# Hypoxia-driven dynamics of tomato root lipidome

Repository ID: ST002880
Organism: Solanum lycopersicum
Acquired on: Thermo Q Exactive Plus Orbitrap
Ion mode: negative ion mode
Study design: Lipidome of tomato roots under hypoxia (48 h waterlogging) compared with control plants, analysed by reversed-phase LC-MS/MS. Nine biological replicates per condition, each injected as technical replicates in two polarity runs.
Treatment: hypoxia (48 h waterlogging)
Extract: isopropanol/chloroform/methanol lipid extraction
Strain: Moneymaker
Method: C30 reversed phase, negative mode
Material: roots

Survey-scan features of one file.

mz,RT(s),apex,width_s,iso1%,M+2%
113.024,1430,1.8e5,13,-,-
637.557,1430,1.6e5,9,56,-
353.212,1430,1.3e5,32,-,-
434.372,1430,7.9e4,26,-,-
509.494,1430,5.5e4,25,-,-
112.980,1432,2.3e5,10,-,-
643.179,1432,2.2e5,19,57,21
437.206,1432,1.9e5,24,30,-
551.199,1432,1.5e5,20,-,-
158.982,1432,1.0e5,25,-,-
193.027,1432,6.5e4,217,-,-
145.930,1433,2.7e5,27,-,-
118.935,1433,1.9e5,26,-,-
115.915,1433,1.2e5,10,-,-
912.670,1433,1.1e5,10,59,-
145.926,1433,1.1e5,24,-,-
146.927,1433,1.0e5,24,-,-
184.889,1433,9.8e4,24,-,-
127.039,1433,9.0e4,6,-,-
164.895,1433,7.2e4,26,-,-
206.972,1433,7.1e4,18,-,-
116.923,1433,6.6e4,24,-,-
180.883,1433,6.6e4,21,-,-
112.980,1435,2.5e5,15,-,-
134.921,1435,1.6e5,26,-,-
330.857,1435,1.1e5,18,-,-
978.754,1435,1.0e5,8,32,-
188.887,1435,9.4e4,24,-,-
176.912,1435,9.2e4,29,-,-
236.930,1435,7.8e4,24,-,-
115.961,1435,7.2e4,26,-,-
124.990,1435,7.1e4,24,-,-
288.865,1435,5.8e4,23,-,-
416.228,1435,5.8e4,28,-,-
144.917,1435,5.5e4,21,-,-
134.893,1437,7.0e5,23,-,-
101.932,1437,5.9e5,26,6,-
100.925,1437,5.0e5,26,8,-
136.890,1437,2.3e5,21,-,-
228.906,1437,2.0e5,81,-,-
112.945,1437,1.8e5,27,-,-
135.894,1437,9.1e4,21,-,-
343.853,1437,8.4e4,26,-,-
158.909,1437,8.3e4,26,-,-
206.850,1437,7.1e4,19,-,-
192.890,1437,6.2e4,24,-,-
116.886,1437,6.1e4,26,-,-
198.864,1437,5.8e4,18,-,-
193.931,1437,5.5e4,30,-,-
114.933,1438,5.7e5,26,-,-
724.647,1438,4.9e5,10,54,13
222.878,1438,3.2e5,24,-,-
130.928,1438,2.9e5,15,-,-
220.877,1438,2.1e5,24,-,-
219.878,1438,2.0e5,23,-,-
102.931,1438,1.6e5,24,-,-
101.923,1438,1.3e5,27,-,-
187.888,1438,1.2e5,24,-,-
158.968,1438,1.1e5,23,-,-
119.923,1438,1.0e5,21,-,-
838.623,1438,1.0e5,8,65,-
792.634,1438,9.4e4,6,69,-
115.879,1438,9.3e4,23,-,-
212.849,1438,9.2e4,23,-,-
161.893,1438,8.2e4,25,-,-
209.849,1438,7.9e4,18,-,-
335.856,1438,7.8e4,19,-,-
290.866,1438,7.8e4,23,-,-
101.940,1438,7.4e4,24,-,-
159.039,1438,7.2e4,28,-,-
159.982,1438,6.6e4,24,-,-
146.938,1438,6.5e4,24,-,-
846.655,1438,5.8e4,10,-,-
233.930,1438,5.7e4,28,-,-
433.369,1440,2.3e5,29,-,-
216.879,1440,2.1e5,23,-,-
160.892,1440,1.3e5,24,-,-
221.878,1440,1.3e5,24,-,-
115.916,1440,9.9e4,14,-,-
116.931,1440,7.9e4,26,-,-
338.858,1440,7.9e4,19,-,-
299.919,1440,7.5e4,23,-,-
173.925,1440,6.4e4,31,-,-
280.898,1440,6.4e4,21,-,-
210.848,1440,6.1e4,21,-,-
112.991,1440,5.9e4,27,-,-
329.902,1440,5.7e4,21,-,-
133.922,1442,6.9e5,19,10,-
160.973,1442,5.5e5,27,5,5
117.918,1442,5.4e5,26,-,-
200.858,1442,4.5e5,21,-,-
142.928,1442,4.4e5,26,-,-
189.920,1442,3.2e5,27,-,-
213.910,1442,2.7e5,23,12,-
160.917,1442,2.4e5,24,-,-
112.988,1442,2.2e5,28,-,-
259.901,1442,2.1e5,19,-,-
162.892,1442,2.1e5,26,-,-
131.914,1442,2.0e5,26,-,-
415.224,1442,2.0e5,29,-,-
